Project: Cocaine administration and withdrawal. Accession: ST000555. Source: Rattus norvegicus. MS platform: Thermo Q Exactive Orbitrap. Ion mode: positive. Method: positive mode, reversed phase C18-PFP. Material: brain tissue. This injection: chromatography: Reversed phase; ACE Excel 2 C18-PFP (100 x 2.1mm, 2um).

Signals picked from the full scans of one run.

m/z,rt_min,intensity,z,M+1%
594.6,0.62,1.0e5,-,-
442.8,0.62,9.0e4,-,-
394.8,0.62,8.9e4,-,-
310.8,0.62,8.6e4,-,-
496.7,0.62,6.9e4,-,-
782.5,0.62,6.6e4,-,-
766.5,0.62,6.1e4,-,-
85.1,0.62,5.5e4,-,-
412.7,0.62,4.8e4,-,-
688.4,0.62,4.7e4,-,-
374.9,0.62,4.3e4,-,-
612.7,0.62,4.2e4,-,-
655.7,0.62,3.9e4,-,-
446.8,0.62,3.8e4,-,-
718.5,0.62,3.7e4,-,-
723.8,0.62,3.5e4,-,-
665.4,0.62,3.5e4,-,-
982.7,0.62,3.2e4,-,-
597.7,0.62,3.1e4,-,-
444.8,0.62,3.0e4,-,-
458.9,0.62,2.9e4,-,-
200.2,0.62,2.8e4,-,-
714.6,0.62,1.1e5,-,-
646.6,0.62,1.1e5,1,32
462.8,0.62,8.4e4,-,-
730.5,0.62,8.2e4,1,41
850.6,0.62,5.7e4,-,-
344.8,0.62,5.1e4,-,-
598.7,0.62,5.1e4,-,-
800.6,0.62,5.1e4,-,-
716.6,0.62,5.0e4,-,-
918.4,0.62,4.4e4,-,-
428.8,0.62,4.3e4,-,-
520.0,0.62,4.2e4,-,-
383.9,0.62,3.8e4,-,-
934.7,0.62,3.8e4,-,-
656.6,0.62,3.8e4,-,-
284.1,0.62,3.5e4,-,-
528.7,0.62,3.5e4,-,-
703.7,0.62,3.2e4,-,-
629.0,0.62,3.0e4,-,-
694.7,0.62,3.0e4,-,-
653.8,0.62,2.9e4,-,-
368.0,0.62,2.8e4,-,-
780.7,0.62,2.7e4,-,-
798.5,0.63,1.1e5,-,-
698.6,0.63,1.1e5,-,-
159.1,0.63,9.8e4,-,-
678.6,0.63,6.4e4,-,-
682.7,0.63,6.2e4,-,-
610.7,0.63,5.8e4,-,-
648.7,0.63,5.8e4,-,-
746.5,0.63,5.3e4,1,67
970.2,0.63,5.0e4,-,-
680.8,0.63,4.9e4,-,-
784.6,0.63,4.8e4,1,65
613.7,0.63,4.8e4,-,-
587.7,0.63,4.8e4,-,-
529.0,0.63,4.7e4,-,-
673.8,0.63,4.5e4,-,-
814.6,0.63,4.5e4,-,-
949.7,0.63,4.4e4,-,-
929.8,0.63,4.4e4,1,86
865.9,0.63,4.0e4,-,-
822.8,0.63,3.8e4,-,-
928.0,0.63,3.8e4,-,-
136.3,0.63,3.7e4,-,-
734.7,0.63,3.5e4,-,-
770.0,0.63,3.3e4,-,-
674.8,0.63,3.3e4,-,-
526.0,0.63,3.0e4,-,-
662.6,0.64,1.1e5,1,39
902.6,0.64,1.1e5,1,65
953.4,0.64,1.1e5,-,-
877.9,0.64,1.0e5,-,-
695.7,0.64,9.5e4,1,44
943.2,0.64,9.3e4,1,36
927.6,0.64,9.2e4,1,48
589.7,0.64,9.0e4,1,50
671.9,0.64,8.8e4,1,51
925.6,0.64,8.8e4,1,81
823.8,0.64,8.7e4,-,-
936.3,0.64,8.5e4,-,-
584.4,0.64,8.5e4,-,-
232.1,0.64,7.9e4,-,-
984.4,0.64,7.8e4,1,62
966.0,0.64,7.7e4,1,55
719.8,0.64,7.6e4,1,61
779.2,0.64,7.6e4,1,61
950.7,0.64,7.5e4,-,-
218.1,0.64,7.4e4,-,-
671.0,0.64,7.3e4,-,-
603.0,0.64,7.3e4,1,63
975.5,0.64,7.3e4,-,-
973.3,0.64,7.0e4,1,52
497.7,0.64,6.9e4,-,-
552.1,0.64,6.9e4,-,-
227.1,0.64,6.8e4,-,-
721.9,0.64,6.7e4,-,-
955.6,0.64,6.7e4,-,-
725.4,0.64,6.6e4,-,-
542.0,0.64,6.6e4,1,48
596.8,0.64,6.6e4,-,-
956.8,0.64,6.6e4,1,64
794.0,0.64,6.6e4,-,-
939.7,0.64,6.5e4,-,-
958.8,0.64,6.5e4,1,77
990.2,0.64,6.4e4,-,-
538.1,0.64,6.4e4,-,-
685.6,0.64,6.4e4,1,70
670.1,0.64,6.4e4,-,-
839.3,0.64,6.3e4,-,-
764.3,0.64,6.2e4,-,-
961.8,0.64,6.0e4,1,82
530.8,0.64,6.0e4,-,-
907.9,0.64,6.0e4,1,70
844.0,0.64,5.9e4,1,61
979.1,0.64,5.9e4,-,-
679.8,0.64,5.8e4,-,-
960.7,0.64,5.8e4,-,-
863.9,0.64,5.8e4,-,-
524.7,0.64,5.8e4,-,-
744.6,0.64,5.8e4,-,-
540.9,0.64,5.7e4,-,-
627.1,0.64,5.7e4,1,58
712.3,0.64,5.7e4,-,-
652.4,0.64,5.6e4,-,-
700.7,0.64,5.6e4,-,-
987.7,0.64,5.5e4,-,-
595.8,0.64,5.5e4,-,-
689.6,0.64,5.5e4,-,-
792.9,0.64,5.4e4,-,-
815.7,0.64,5.4e4,1,82
488.0,0.64,5.4e4,-,-
995.1,0.64,5.4e4,-,-
813.2,0.64,5.4e4,-,-
999.6,0.64,5.3e4,-,-
690.3,0.64,5.3e4,-,-
869.7,0.64,5.3e4,-,-
527.8,0.64,5.3e4,-,-
702.0,0.64,5.2e4,-,-
622.7,0.64,5.1e4,-,-
905.7,0.64,5.1e4,-,-
801.7,0.64,5.1e4,-,-
977.8,0.64,5.0e4,-,-
758.8,0.64,5.0e4,-,-
896.6,0.64,5.0e4,-,-
879.9,0.64,5.0e4,-,-
797.8,0.64,5.0e4,-,-
834.4,0.64,5.0e4,-,-
851.5,0.64,5.0e4,-,-
664.6,0.64,4.9e4,-,-
442.2,0.64,4.9e4,-,-
743.9,0.64,4.9e4,-,-
819.5,0.64,4.9e4,-,-
644.7,0.64,4.9e4,-,-
638.8,0.64,4.9e4,-,-
683.7,0.64,4.9e4,-,-
778.0,0.64,4.9e4,1,58
572.0,0.64,4.9e4,1,39
508.8,0.64,4.9e4,-,-
762.1,0.64,4.8e4,-,-
687.8,0.64,4.8e4,-,-
948.0,0.64,4.7e4,-,-
660.5,0.64,4.7e4,-,-
637.4,0.64,4.7e4,-,-
666.9,0.64,4.7e4,-,-
645.8,0.64,4.6e4,-,-
979.7,0.64,4.6e4,-,-
827.7,0.64,4.6e4,-,-
491.2,0.64,4.5e4,-,-
579.9,0.64,4.5e4,-,-
553.3,0.64,4.5e4,-,-
649.7,0.64,4.5e4,-,-
756.8,0.64,4.4e4,1,70
574.8,0.64,4.4e4,-,-
818.5,0.64,4.4e4,-,-
585.8,0.64,4.3e4,-,-
862.3,0.64,4.3e4,-,-
548.8,0.64,4.3e4,-,-
643.5,0.64,4.3e4,-,-
609.4,0.64,4.3e4,-,-
606.0,0.64,4.2e4,-,-
539.9,0.64,4.2e4,-,-
807.7,0.64,4.2e4,-,-
710.5,0.64,4.2e4,-,-
942.0,0.64,4.2e4,-,-
503.8,0.64,4.2e4,-,-
681.8,0.64,4.1e4,-,-
633.6,0.64,4.1e4,-,-
529.8,0.64,4.1e4,-,-
826.2,0.64,4.1e4,-,-
554.9,0.64,4.0e4,-,-
451.9,0.64,4.0e4,-,-
876.7,0.64,4.0e4,1,85
478.0,0.64,4.0e4,-,-
488.9,0.64,3.9e4,-,-
708.9,0.64,3.9e4,-,-
567.5,0.64,3.8e4,-,-
783.7,0.64,3.7e4,-,-
611.8,0.64,3.7e4,-,-
588.8,0.64,3.7e4,-,-
435.8,0.64,3.7e4,-,-
605.0,0.64,3.6e4,-,-
643.0,0.64,3.6e4,-,-
729.5,0.64,3.3e4,-,-
502.7,0.64,3.2e4,-,-
811.9,0.64,3.1e4,-,-
641.8,0.64,3.0e4,-,-
533.9,0.64,3.0e4,-,-
520.8,0.64,2.9e4,-,-
717.2,0.64,2.8e4,-,-
758.2,0.64,2.8e4,-,-
871.1,0.64,1.1e5,-,-
180.0,0.64,1.1e5,-,-
893.9,0.64,1.0e5,-,-
881.9,0.64,1.0e5,-,-
895.2,0.64,8.5e4,-,-
623.2,0.64,8.5e4,-,-
827.0,0.64,8.0e4,-,-
830.1,0.64,7.6e4,-,-
890.5,0.64,7.6e4,1,82
836.4,0.64,7.5e4,-,-
791.5,0.64,7.4e4,-,-
951.4,0.64,7.4e4,1,50
905.1,0.64,7.1e4,1,74
857.8,0.64,7.0e4,1,74
631.6,0.64,6.9e4,-,-
892.6,0.64,6.8e4,1,53
972.0,0.64,6.8e4,-,-
848.1,0.64,6.7e4,-,-
980.8,0.64,6.6e4,1,59
820.8,0.64,6.6e4,1,52
753.5,0.64,6.6e4,-,-
849.2,0.64,6.5e4,-,-
843.2,0.64,6.5e4,-,-
788.5,0.64,6.4e4,-,-
908.4,0.64,6.4e4,-,-
767.7,0.64,6.3e4,-,-
739.4,0.64,6.3e4,-,-
713.6,0.64,6.2e4,-,-
842.2,0.64,6.2e4,-,-
802.8,0.64,6.2e4,1,46
659.7,0.64,6.2e4,-,-
923.6,0.64,6.1e4,1,70
789.6,0.64,6.1e4,-,-
817.8,0.64,6.1e4,-,-
887.7,0.64,6.1e4,-,-
965.1,0.64,6.1e4,-,-
683.2,0.64,6.0e4,-,-
898.6,0.64,6.0e4,1,51
559.1,0.64,6.0e4,-,-
988.3,0.64,5.9e4,-,-
939.3,0.64,5.9e4,1,80
654.7,0.64,5.9e4,-,-
516.8,0.64,5.9e4,-,-
810.6,0.64,5.9e4,-,-
637.9,0.64,5.8e4,-,-
883.8,0.64,5.8e4,1,71
805.7,0.64,5.5e4,-,-
931.5,0.64,5.4e4,1,77
885.9,0.64,5.2e4,1,66
825.7,0.64,5.2e4,-,-
968.7,0.64,5.0e4,1,73
928.5,0.64,5.0e4,-,-
806.8,0.64,4.9e4,-,-
852.5,0.64,4.9e4,-,-
868.5,0.64,4.9e4,-,-
787.6,0.64,4.9e4,-,-
748.5,0.64,4.8e4,-,-
947.6,0.64,4.8e4,-,-
772.9,0.64,4.8e4,-,-
808.6,0.64,4.8e4,1,68
967.8,0.64,4.8e4,-,-
838.8,0.64,4.8e4,-,-
691.7,0.64,4.8e4,-,-
675.5,0.64,4.7e4,-,-
813.9,0.64,4.7e4,-,-
455.8,0.64,4.6e4,-,-
851.1,0.64,4.5e4,-,-
735.7,0.64,4.5e4,-,-
878.5,0.64,4.4e4,-,-
875.5,0.64,4.4e4,-,-
935.7,0.64,4.3e4,-,-
733.9,0.64,4.3e4,-,-
538.9,0.64,4.1e4,-,-
833.3,0.64,4.1e4,-,-
571.0,0.64,4.0e4,-,-
786.7,0.64,3.9e4,-,-
803.4,0.64,3.9e4,-,-
889.0,0.64,3.8e4,-,-
625.1,0.64,3.8e4,-,-
517.8,0.64,3.8e4,-,-
468.0,0.64,3.8e4,-,-
582.7,0.64,3.7e4,-,-
737.2,0.64,3.6e4,-,-
709.5,0.64,3.5e4,-,-
781.9,0.64,3.5e4,-,-
606.6,0.64,3.5e4,-,-
547.6,0.64,3.5e4,-,-
607.6,0.64,3.5e4,-,-
793.4,0.64,3.4e4,-,-
583.4,0.64,3.3e4,-,-
554.6,0.64,3.1e4,-,-
461.2,0.64,3.0e4,-,-
955.2,0.64,2.9e4,-,-
619.2,0.64,2.9e4,-,-
725.9,0.64,2.8e4,-,-
717.7,0.64,2.7e4,-,-
318.2,0.65,8.7e4,-,-
224.1,0.65,7.8e4,-,-
254.1,0.65,7.2e4,-,-
900.3,0.65,6.1e4,1,60
888.4,0.65,5.8e4,-,-
315.9,0.65,5.7e4,-,-
853.5,0.65,5.6e4,-,-
796.7,0.65,5.4e4,-,-
889.9,0.65,5.1e4,-,-
917.9,0.65,4.8e4,-,-
915.7,0.65,4.8e4,1,80
993.5,0.65,4.7e4,-,-
980.5,0.65,4.6e4,-,-
897.9,0.65,4.6e4,-,-
679.1,0.65,4.5e4,-,-
772.1,0.65,4.4e4,-,-
922.4,0.65,4.2e4,-,-
885.3,0.65,3.7e4,-,-
661.8,0.65,3.6e4,-,-
920.5,0.65,3.5e4,-,-
860.6,0.65,3.5e4,-,-
576.0,0.65,3.1e4,-,-
431.0,0.66,7.8e4,-,-
986.6,0.66,7.7e4,-,-
794.8,0.66,6.4e4,-,-
523.7,0.66,6.1e4,-,-
880.4,0.66,5.7e4,-,-
867.8,0.66,5.6e4,-,-
947.1,0.66,5.6e4,-,-
775.0,0.66,5.6e4,-,-
650.8,0.66,5.4e4,-,-
835.5,0.66,5.3e4,-,-
764.8,0.66,4.8e4,-,-
738.5,0.66,4.7e4,-,-
996.8,0.66,4.7e4,1,87
996.2,0.66,4.6e4,-,-
874.9,0.66,4.5e4,-,-
946.1,0.66,4.5e4,-,-
952.2,0.66,3.6e4,-,-
861.5,0.66,3.5e4,-,-
621.9,0.66,3.4e4,-,-
866.6,0.66,3.3e4,-,-
856.7,0.66,3.2e4,-,-
668.9,0.66,3.1e4,-,-
519.0,0.66,2.9e4,-,-
281.5,0.66,1.0e5,-,-
340.9,0.66,8.4e4,-,-
441.0,0.66,7.6e4,-,-
143.2,0.66,7.3e4,-,-
292.9,0.66,5.9e4,-,-
976.6,0.66,5.8e4,-,-
911.0,0.66,5.7e4,-,-
972.5,0.66,4.8e4,-,-
438.7,0.66,4.7e4,-,-
555.8,0.66,4.6e4,-,-
340.2,0.66,4.4e4,-,-
714.1,0.66,4.0e4,-,-
733.2,0.66,3.7e4,-,-
971.2,0.66,3.4e4,-,-
942.7,0.66,3.1e4,-,-
654.9,0.66,2.7e4,-,-
314.9,0.66,2.6e4,-,-
245.0,0.66,2.5e4,-,-
313.0,0.67,7.8e4,-,-
84.3,0.67,2.8e4,-,-
273.0,0.67,1.1e5,-,-
307.0,0.67,8.8e4,-,-
362.7,0.67,7.2e4,-,-
306.0,0.67,6.8e4,-,-
319.1,0.67,2.8e4,-,-
291.2,0.68,8.7e4,1,19
276.3,0.68,7.5e4,-,-
299.9,0.68,7.2e4,-,-
313.8,0.68,5.9e4,-,-
319.9,0.68,5.0e4,-,-
103.2,0.68,4.7e4,-,-
188.1,0.69,1.0e5,-,-
252.1,0.69,9.6e4,1,20
355.9,0.69,9.0e4,-,-
348.0,0.69,3.0e4,-,-
326.3,0.69,2.9e4,-,-
349.2,0.69,1.1e5,-,-
378.1,0.69,1.1e5,-,-
343.9,0.69,1.1e5,-,-
181.0,0.69,1.0e5,-,-
374.8,0.69,9.0e4,1,25
339.1,0.69,8.8e4,-,-
472.8,0.69,7.5e4,1,40
465.1,0.69,6.0e4,-,-
458.4,0.69,5.4e4,-,-
358.9,0.69,4.0e4,-,-
